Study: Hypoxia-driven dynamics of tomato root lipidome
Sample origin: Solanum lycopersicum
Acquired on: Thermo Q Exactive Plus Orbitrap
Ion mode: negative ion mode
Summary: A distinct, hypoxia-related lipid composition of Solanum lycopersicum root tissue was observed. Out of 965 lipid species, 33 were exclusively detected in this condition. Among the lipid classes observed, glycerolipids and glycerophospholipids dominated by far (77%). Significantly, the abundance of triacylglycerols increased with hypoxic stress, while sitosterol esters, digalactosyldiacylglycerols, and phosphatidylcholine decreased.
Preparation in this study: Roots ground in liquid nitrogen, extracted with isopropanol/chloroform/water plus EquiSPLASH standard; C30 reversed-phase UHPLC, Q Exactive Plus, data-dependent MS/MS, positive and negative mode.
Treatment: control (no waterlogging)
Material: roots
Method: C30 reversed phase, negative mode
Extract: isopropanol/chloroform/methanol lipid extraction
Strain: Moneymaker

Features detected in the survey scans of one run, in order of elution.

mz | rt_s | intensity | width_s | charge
583.1362 | 1031 | 9.3e4 | 72 | -
832.6075 | 1033 | 5.0e5 | 11 | 1
112.9803 | 1033 | 2.0e5 | 40 | -
794.5710 | 1033 | 1.3e5 | 10 | 1
158.8921 | 1033 | 8.0e4 | 24 | -
112.9907 | 1033 | 6.0e4 | 106 | -
918.6594 | 1033 | 5.4e4 | 6 | -
695.4659 | 1033 | 5.4e4 | 48 | -
801.5734 | 1034 | 1.7e5 | 11 | 1
112.9808 | 1038 | 1.9e5 | 11 | -
127.0387 | 1038 | 9.4e4 | 10 | -
113.0238 | 1039 | 1.6e5 | 8 | -
134.9206 | 1041 | 1.6e5 | 63 | -
158.9675 | 1042 | 1.1e5 | 31 | -
116.9237 | 1044 | 9.3e4 | 29 | -
274.8959 | 1044 | 9.1e4 | 45 | -
130.9277 | 1046 | 2.5e5 | 37 | -
112.9457 | 1046 | 1.8e5 | 19 | -
180.9725 | 1046 | 9.9e4 | 79 | -
115.8794 | 1046 | 9.2e4 | 32 | -
226.9781 | 1047 | 4.5e5 | 71 | 1
129.0180 | 1047 | 2.0e5 | 271 | -
112.9803 | 1047 | 2.0e5 | 26 | -
336.8557 | 1047 | 2.0e5 | 80 | -
844.6076 | 1047 | 1.8e5 | 11 | 1
113.0239 | 1047 | 1.7e5 | 6 | -
827.5906 | 1047 | 1.2e5 | 11 | -
763.5496 | 1047 | 7.6e4 | 10 | 1
158.9810 | 1049 | 9.4e4 | 34 | -
144.8651 | 1049 | 5.7e4 | 47 | -
332.8266 | 1051 | 1.1e5 | 64 | -
854.6276 | 1051 | 9.4e4 | 11 | 1
159.0391 | 1051 | 9.3e4 | 56 | -
176.9124 | 1051 | 8.6e4 | 21 | -
303.8985 | 1052 | 2.4e5 | 68 | 1
200.8508 | 1052 | 8.9e4 | 22 | -
332.8550 | 1052 | 8.2e4 | 45 | -
144.9282 | 1052 | 6.6e4 | 47 | -
116.9678 | 1052 | 5.9e4 | 51 | -
115.9153 | 1054 | 1.1e5 | 47 | -
144.9163 | 1054 | 6.7e4 | 42 | -
322.7977 | 1054 | 6.0e4 | 39 | -
199.8504 | 1055 | 2.8e5 | 69 | -
257.9084 | 1055 | 9.7e4 | 74 | -
417.8759 | 1055 | 9.2e4 | 35 | -
333.8559 | 1059 | 1.4e5 | 72 | -
798.5659 | 1059 | 9.1e4 | 11 | 1
756.5552 | 1060 | 4.0e5 | 10 | 1
130.9277 | 1060 | 2.6e5 | 24 | -
471.3842 | 1060 | 1.7e5 | 10 | 1
944.6749 | 1060 | 9.8e4 | 11 | 1
196.8538 | 1062 | 5.7e4 | 60 | -
806.5916 | 1062 | 5.5e4 | 11 | -
115.8794 | 1063 | 9.4e4 | 19 | -
158.9103 | 1063 | 7.4e4 | 19 | -
872.5812 | 1065 | 8.5e4 | 10 | 1
290.8658 | 1065 | 6.2e4 | 31 | -
965.6417 | 1065 | 6.2e4 | 10 | -
203.8831 | 1065 | 5.5e4 | 85 | -
213.9102 | 1067 | 2.0e5 | 79 | -
160.9344 | 1067 | 1.3e5 | 72 | -
115.9605 | 1067 | 8.5e4 | 8 | -
158.9812 | 1067 | 8.5e4 | 21 | -
338.8576 | 1067 | 8.4e4 | 66 | -
159.0406 | 1067 | 7.0e4 | 11 | -
100.9446 | 1067 | 6.9e4 | 48 | -
180.8831 | 1067 | 5.4e4 | 56 | -
744.5554 | 1068 | 1.2e5 | 11 | 1
210.9159 | 1068 | 1.1e5 | 79 | -
158.8922 | 1068 | 7.9e4 | 23 | -
159.9818 | 1068 | 6.7e4 | 63 | -
213.9182 | 1068 | 5.5e4 | 74 | -
127.0388 | 1070 | 1.1e5 | 31 | -
146.9265 | 1071 | 1.4e5 | 80 | -
119.9230 | 1071 | 8.8e4 | 76 | -
827.5898 | 1073 | 1.8e5 | 10 | 1
112.9444 | 1073 | 1.3e5 | 11 | -
214.9088 | 1073 | 5.9e4 | 77 | -
116.9685 | 1073 | 5.8e4 | 45 | -
112.9977 | 1076 | 7.8e4 | 32 | -
299.9191 | 1076 | 5.9e4 | 77 | -
112.9456 | 1078 | 1.8e5 | 24 | -
886.6627 | 1078 | 1.4e5 | 13 | 1
204.8820 | 1078 | 6.6e4 | 72 | -
991.6572 | 1079 | 1.2e5 | 11 | 1
858.6229 | 1079 | 5.4e4 | 11 | -
158.9801 | 1081 | 8.3e4 | 101 | -
116.9238 | 1081 | 6.5e4 | 10 | -
756.5553 | 1083 | 2.3e5 | 11 | 1
113.0238 | 1083 | 1.6e5 | 13 | -
115.9154 | 1083 | 1.3e5 | 53 | -
654.5684 | 1083 | 1.1e5 | 13 | 1
815.5897 | 1083 | 8.9e4 | 8 | 1
722.5559 | 1083 | 7.9e4 | 11 | -
144.9168 | 1083 | 6.6e4 | 52 | -
121.0281 | 1084 | 2.8e5 | 170 | 1
138.0185 | 1084 | 2.8e5 | 151 | -
112.9804 | 1084 | 2.6e5 | 47 | -
158.9675 | 1084 | 1.4e5 | 56 | -
116.9229 | 1084 | 7.0e4 | 15 | -
342.8550 | 1088 | 3.0e5 | 19 | -
341.8574 | 1088 | 2.4e5 | 13 | -
196.8782 | 1088 | 5.3e4 | 18 | -
136.8904 | 1089 | 4.0e5 | 15 | -
259.9007 | 1089 | 3.0e5 | 14 | -
130.9277 | 1089 | 2.6e5 | 21 | -
928.6346 | 1089 | 2.0e5 | 10 | 1
201.8584 | 1089 | 1.9e5 | 13 | -
248.9603 | 1089 | 1.8e5 | 11 | -
681.5123 | 1089 | 1.8e5 | 8 | 1
256.9063 | 1089 | 1.7e5 | 11 | -
135.8936 | 1089 | 1.6e5 | 13 | -
261.9141 | 1089 | 1.5e5 | 50 | -
343.8526 | 1089 | 1.2e5 | 10 | -
157.8999 | 1089 | 1.2e5 | 64 | -
115.9150 | 1089 | 1.1e5 | 40 | -
115.9604 | 1089 | 1.0e5 | 35 | -
148.9379 | 1089 | 1.0e5 | 50 | -
260.8990 | 1089 | 8.8e4 | 13 | -
132.8990 | 1089 | 8.0e4 | 13 | -
294.9503 | 1089 | 7.7e4 | 6 | -
736.4226 | 1089 | 7.5e4 | 8 | -
691.4247 | 1089 | 7.2e4 | 8 | -
150.8885 | 1089 | 7.1e4 | 15 | -
111.0074 | 1089 | 6.9e4 | 177 | -
183.8971 | 1089 | 6.8e4 | 19 | -
829.5792 | 1089 | 6.6e4 | 13 | -
769.3808 | 1089 | 6.2e4 | 10 | -
251.8853 | 1089 | 6.1e4 | 21 | -
341.2399 | 1089 | 5.9e4 | 13 | -
114.9327 | 1091 | 5.3e5 | 119 | -
974.6242 | 1091 | 4.3e5 | 14 | 1
383.2593 | 1091 | 3.9e5 | 15 | 1
134.9206 | 1091 | 1.6e5 | 42 | -
637.5054 | 1091 | 1.1e5 | 8 | -
340.8595 | 1091 | 8.3e4 | 16 | -
198.8638 | 1091 | 7.9e4 | 13 | -
209.8493 | 1091 | 6.9e4 | 23 | -
116.8863 | 1091 | 6.5e4 | 45 | -
193.0377 | 1091 | 6.3e4 | 10 | -
294.1794 | 1091 | 6.2e4 | 21 | -
260.9162 | 1091 | 5.4e4 | 24 | -
212.8490 | 1092 | 1.0e5 | 31 | -
439.4158 | 1092 | 9.5e4 | 11 | 1
814.6400 | 1092 | 8.5e4 | 16 | 1
850.6184 | 1092 | 6.1e4 | 14 | 1
543.4417 | 1092 | 5.4e4 | 10 | -
922.6394 | 1096 | 6.3e4 | 10 | -
103.6319 | 1096 | 5.9e4 | 6 | -
684.5789 | 1099 | 5.7e4 | 11 | -
103.7439 | 1099 | 5.5e4 | 10 | -
112.9447 | 1100 | 1.6e5 | 16 | -
112.9806 | 1102 | 2.1e5 | 42 | -
798.5567 | 1102 | 5.5e4 | 11 | 1
870.6234 | 1104 | 8.1e4 | 11 | 1
115.8791 | 1107 | 1.0e5 | 16 | -
958.6904 | 1108 | 1.2e5 | 8 | 1
113.0241 | 1108 | 1.2e5 | 16 | -
158.8920 | 1108 | 9.1e4 | 8 | -
116.9237 | 1108 | 8.1e4 | 24 | -
204.8820 | 1108 | 7.1e4 | 22 | -
236.9299 | 1108 | 6.2e4 | 18 | -
196.8538 | 1108 | 6.0e4 | 14 | -
134.8934 | 1110 | 5.1e5 | 14 | -
199.8504 | 1110 | 2.8e5 | 14 | 1
158.9813 | 1110 | 1.0e5 | 90 | -
164.8945 | 1110 | 9.2e4 | 276 | -
144.9282 | 1110 | 7.0e4 | 50 | -
304.8988 | 1110 | 6.3e4 | 13 | -
461.4003 | 1110 | 6.3e4 | 11 | -
144.9175 | 1110 | 5.8e4 | 13 | -
112.9455 | 1112 | 2.0e5 | 14 | -
842.5857 | 1112 | 1.6e5 | 23 | 1
332.8266 | 1112 | 1.2e5 | 42 | -
257.9085 | 1112 | 1.1e5 | 40 | -
160.9345 | 1112 | 1.0e5 | 21 | -
200.8840 | 1112 | 6.3e4 | 18 | -
744.5554 | 1113 | 2.9e5 | 10 | 1
112.9804 | 1113 | 2.3e5 | 26 | -
206.8827 | 1113 | 9.4e4 | 19 | -
180.8832 | 1113 | 6.4e4 | 21 | -
782.5708 | 1115 | 8.4e4 | 10 | -
113.0236 | 1118 | 2.5e5 | 10 | -
248.9603 | 1121 | 1.3e5 | 35 | -
274.8960 | 1123 | 9.1e4 | 31 | -
846.6227 | 1125 | 7.8e4 | 13 | -
847.6273 | 1125 | 7.1e4 | 8 | -
242.9057 | 1125 | 6.3e4 | 29 | -
844.6521 | 1126 | 3.0e5 | 10 | 1
112.9805 | 1126 | 2.2e5 | 24 | -
906.6444 | 1126 | 6.5e4 | 10 | 1
996.7067 | 1126 | 6.4e4 | 6 | 1
609.5578 | 1128 | 2.1e5 | 10 | 1
723.5353 | 1128 | 1.4e5 | 10 | 1
677.5447 | 1128 | 1.1e5 | 10 | 1
115.8793 | 1128 | 9.2e4 | 13 | -
294.9504 | 1128 | 6.0e4 | 47 | -
144.9173 | 1128 | 5.4e4 | 11 | -
927.7191 | 1129 | 6.0e4 | 10 | -
116.8867 | 1129 | 5.9e4 | 19 | -
145.9301 | 1131 | 4.4e5 | 157 | -
200.8507 | 1131 | 7.4e4 | 19 | -
874.6628 | 1133 | 4.7e5 | 14 | 1
117.9237 | 1133 | 1.5e5 | 243 | -
115.9152 | 1133 | 1.2e5 | 32 | -
765.5292 | 1133 | 1.2e5 | 8 | 1
115.9593 | 1133 | 1.1e5 | 11 | -
112.9977 | 1133 | 9.8e4 | 45 | -
116.9683 | 1133 | 6.8e4 | 61 | -
144.9163 | 1133 | 6.7e4 | 47 | -
144.9786 | 1133 | 6.0e4 | 18 | -
100.9245 | 1134 | 4.5e5 | 135 | -
112.9803 | 1134 | 2.0e5 | 40 | -
210.9159 | 1134 | 1.1e5 | 40 | -
115.9228 | 1134 | 9.8e4 | 132 | -
988.6401 | 1134 | 6.4e4 | 14 | 1
116.9307 | 1134 | 5.6e4 | 58 | -
119.9332 | 1134 | 5.5e4 | 16 | -
782.5707 | 1137 | 4.0e5 | 10 | 1
259.9007 | 1137 | 2.8e5 | 32 | -
136.8904 | 1137 | 2.8e5 | 31 | -
198.8637 | 1137 | 7.8e4 | 32 | -
146.9223 | 1139 | 2.5e5 | 247 | -
201.8584 | 1139 | 1.6e5 | 32 | -
763.5158 | 1139 | 5.6e4 | 8 | -
158.9678 | 1142 | 1.2e5 | 45 | -
946.6909 | 1144 | 3.8e5 | 10 | 1
728.5226 | 1144 | 1.5e5 | 8 | 1
146.9379 | 1144 | 7.3e4 | 75 | -
956.6137 | 1145 | 1.6e5 | 10 | 1
910.6234 | 1145 | 7.9e4 | 10 | 1
113.0229 | 1147 | 2.7e5 | 13 | -
796.5869 | 1147 | 1.6e5 | 10 | 1
159.0403 | 1147 | 9.5e4 | 14 | -
540.3123 | 1147 | 6.2e4 | 8 | -
116.9681 | 1147 | 5.7e4 | 18 | -
644.1809 | 1150 | 1.9e5 | 34 | 1
112.9977 | 1152 | 8.5e4 | 27 | -
158.8921 | 1152 | 7.3e4 | 30 | -
782.5616 | 1155 | 1.4e5 | 8 | 1
239.0595 | 1155 | 7.8e4 | 11 | -
313.0788 | 1155 | 7.4e4 | 11 | -
165.0399 | 1155 | 6.9e4 | 8 | -
919.4999 | 1155 | 6.6e4 | 10 | 1
668.5843 | 1157 | 2.1e5 | 10 | 1
736.5714 | 1157 | 1.3e5 | 11 | 1
203.8831 | 1157 | 6.7e4 | 146 | -
158.8920 | 1158 | 7.8e4 | 10 | -
112.9460 | 1160 | 1.6e5 | 32 | -
113.0240 | 1160 | 1.3e5 | 24 | -
115.8791 | 1161 | 1.1e5 | 16 | -
189.8882 | 1161 | 7.7e4 | 268 | -
144.8655 | 1161 | 6.6e4 | 69 | -
116.8859 | 1161 | 6.5e4 | 69 | -
868.6069 | 1163 | 8.0e4 | 6 | 1
304.8988 | 1163 | 5.2e4 | 18 | -
117.9177 | 1165 | 5.3e5 | 243 | -
112.9805 | 1165 | 2.0e5 | 45 | -
115.9604 | 1165 | 1.0e5 | 30 | -
144.9798 | 1165 | 5.4e4 | 26 | -
874.6630 | 1166 | 3.5e5 | 13 | 1
130.9277 | 1166 | 3.0e5 | 74 | -
551.1988 | 1166 | 2.1e5 | 39 | -
160.8916 | 1166 | 2.0e5 | 88 | -
872.6381 | 1166 | 1.2e5 | 11 | 1
838.5874 | 1166 | 1.2e5 | 6 | 1
724.6100 | 1166 | 1.1e5 | 8 | 1
792.5978 | 1166 | 7.7e4 | 11 | 1
629.1267 | 1166 | 6.7e4 | 40 | 1
303.8985 | 1168 | 2.3e5 | 27 | -
583.1364 | 1168 | 1.2e5 | 22 | 1
822.6027 | 1168 | 5.6e4 | 11 | 1
127.0388 | 1169 | 8.8e4 | 18 | -
884.6389 | 1173 | 3.4e5 | 11 | 1
798.5196 | 1173 | 5.7e4 | 10 | -
652.5875 | 1174 | 7.2e4 | 10 | 1
158.9109 | 1176 | 6.1e4 | 16 | -
113.0229 | 1179 | 2.3e5 | 21 | -
216.8533 | 1179 | 1.5e5 | 268 | -
115.9155 | 1179 | 1.1e5 | 38 | -
186.8872 | 1179 | 7.8e4 | 90 | -
196.8539 | 1179 | 5.9e4 | 16 | -
138.0185 | 1181 | 2.8e5 | 128 | -
112.9458 | 1181 | 1.8e5 | 22 | -
134.9206 | 1181 | 1.6e5 | 61 | -
127.0388 | 1181 | 9.4e4 | 22 | -
158.9817 | 1182 | 1.1e5 | 8 | -
112.9977 | 1186 | 9.1e4 | 35 | -
144.9587 | 1186 | 8.0e4 | 133 | -
872.6389 | 1189 | 5.1e5 | 10 | 1
856.6521 | 1190 | 2.0e5 | 10 | 1
119.9332 | 1190 | 5.9e4 | 15 | -
826.5977 | 1195 | 1.7e5 | 10 | 1
112.9805 | 1197 | 2.3e5 | 63 | -
858.6666 | 1197 | 8.9e4 | 10 | -
112.9803 | 1198 | 2.2e5 | 59 | -
115.9153 | 1198 | 1.1e5 | 42 | -
158.9808 | 1198 | 9.5e4 | 37 | -
144.9163 | 1198 | 7.4e4 | 29 | -
213.9183 | 1198 | 5.5e4 | 51 | -
784.5864 | 1200 | 4.8e5 | 11 | 1
158.8922 | 1200 | 8.3e4 | 19 | -
190.9205 | 1200 | 7.7e4 | 159 | -
322.7977 | 1200 | 6.4e4 | 35 | -
112.9895 | 1202 | 9.2e4 | 351 | -
998.7221 | 1203 | 1.5e5 | 11 | 1
552.2020 | 1203 | 5.7e4 | 16 | -
158.9679 | 1205 | 1.2e5 | 103 | -
158.9897 | 1205 | 5.4e4 | 26 | -
130.9277 | 1206 | 2.6e5 | 56 | -
176.9124 | 1206 | 1.8e5 | 6 | -
641.1843 | 1208 | 5.3e4 | 32 | -
112.9450 | 1211 | 2.0e5 | 34 | -
158.9089 | 1211 | 9.7e4 | 42 | -
467.4470 | 1211 | 5.7e4 | 19 | -
210.8482 | 1213 | 8.1e4 | 23 | -
144.9282 | 1213 | 6.9e4 | 61 | -
208.8481 | 1213 | 5.5e4 | 29 | -
336.8557 | 1214 | 3.0e5 | 29 | 1
334.8548 | 1214 | 2.1e5 | 27 | -
190.8876 | 1214 | 2.0e5 | 290 | -
218.8775 | 1214 | 1.9e5 | 247 | -
157.9000 | 1214 | 1.3e5 | 59 | -
158.9809 | 1214 | 1.1e5 | 47 | -
135.8936 | 1214 | 9.6e4 | 64 | -
417.8761 | 1214 | 7.6e4 | 18 | 1
158.8921 | 1214 | 7.5e4 | 30 | -
294.9504 | 1214 | 6.9e4 | 39 | -
183.8970 | 1214 | 6.9e4 | 51 | -
209.8493 | 1214 | 6.9e4 | 18 | -
206.8503 | 1214 | 6.6e4 | 19 | -
251.8852 | 1214 | 6.1e4 | 34 | -
246.8236 | 1214 | 5.4e4 | 14 | -
222.8778 | 1216 | 4.5e5 | 302 | -
226.9781 | 1216 | 4.2e5 | 69 | -
259.9007 | 1216 | 3.2e5 | 13 | 1
219.8782 | 1216 | 3.2e5 | 302 | -
216.8791 | 1216 | 3.0e5 | 268 | -
220.8770 | 1216 | 3.0e5 | 302 | -
213.9102 | 1216 | 2.6e5 | 43 | -
113.0233 | 1216 | 2.5e5 | 13 | -
333.8560 | 1216 | 2.3e5 | 19 | -
330.8570 | 1216 | 2.2e5 | 29 | 1
224.8799 | 1216 | 2.0e5 | 244 | -
201.8584 | 1216 | 1.8e5 | 11 | -
221.8783 | 1216 | 1.8e5 | 302 | -
256.9063 | 1216 | 1.8e5 | 11 | -
335.8562 | 1216 | 1.6e5 | 26 | -
228.9054 | 1216 | 1.6e5 | 43 | -
184.8890 | 1216 | 1.6e5 | 271 | -
248.9604 | 1216 | 1.2e5 | 39 | -
274.8960 | 1216 | 1.1e5 | 11 | -
260.8992 | 1216 | 9.6e4 | 10 | -
343.8527 | 1216 | 9.6e4 | 10 | -
198.8637 | 1216 | 9.1e4 | 11 | -
242.9056 | 1216 | 9.1e4 | 11 | -
280.8984 | 1216 | 8.6e4 | 14 | -
116.9237 | 1216 | 8.0e4 | 24 | -
319.8728 | 1216 | 7.3e4 | 10 | -
119.9333 | 1216 | 7.0e4 | 29 | -
116.9678 | 1216 | 6.7e4 | 24 | -
526.3330 | 1216 | 5.4e4 | 8 | -
856.6519 | 1218 | 1.1e5 | 10 | -
860.6390 | 1218 | 7.1e4 | 13 | 1
331.8287 | 1218 | 6.6e4 | 14 | -
712.6102 | 1219 | 1.4e5 | 16 | 1
826.5882 | 1219 | 1.3e5 | 11 | 1
780.5980 | 1221 | 1.0e5 | 10 | 1
112.9977 | 1221 | 1.0e5 | 24 | -
115.9608 | 1226 | 7.9e4 | 27 | -
112.9453 | 1227 | 2.0e5 | 29 | -
102.9305 | 1227 | 1.5e5 | 133 | -
101.9400 | 1227 | 1.2e5 | 271 | -
158.9095 | 1227 | 1.1e5 | 30 | -
115.8789 | 1227 | 1.1e5 | 27 | -
672.5708 | 1227 | 6.2e4 | 8 | -
160.9173 | 1229 | 2.7e5 | 103 | -
145.9257 | 1229 | 1.4e5 | 135 | -
856.6069 | 1229 | 1.3e5 | 16 | -
127.0388 | 1229 | 1.0e5 | 29 | -
960.7069 | 1229 | 1.0e5 | 10 | 1
794.5819 | 1229 | 8.0e4 | 6 | -
636.5928 | 1229 | 6.8e4 | 10 | -
699.5894 | 1229 | 5.7e4 | 6 | -
437.2058 | 1231 | 2.5e5 | 70 | -
782.5254 | 1231 | 9.2e4 | 10 | 1
115.9151 | 1232 | 1.3e5 | 40 | -
868.6077 | 1234 | 4.2e5 | 13 | 1
118.9315 | 1234 | 1.1e5 | 64 | -
407.1688 | 1234 | 1.1e5 | 70 | -
116.8862 | 1234 | 7.2e4 | 34 | -
144.8658 | 1234 | 5.8e4 | 39 | -
158.9834 | 1234 | 5.3e4 | 11 | -
583.1363 | 1235 | 1.2e5 | 22 | -
842.6716 | 1235 | 1.1e5 | 18 | 1
115.8797 | 1235 | 9.8e4 | 19 | -
115.9405 | 1235 | 8.5e4 | 29 | -
768.5971 | 1235 | 7.0e4 | 8 | -
878.6494 | 1235 | 5.3e4 | 16 | -
890.6849 | 1237 | 2.3e5 | 18 | 1
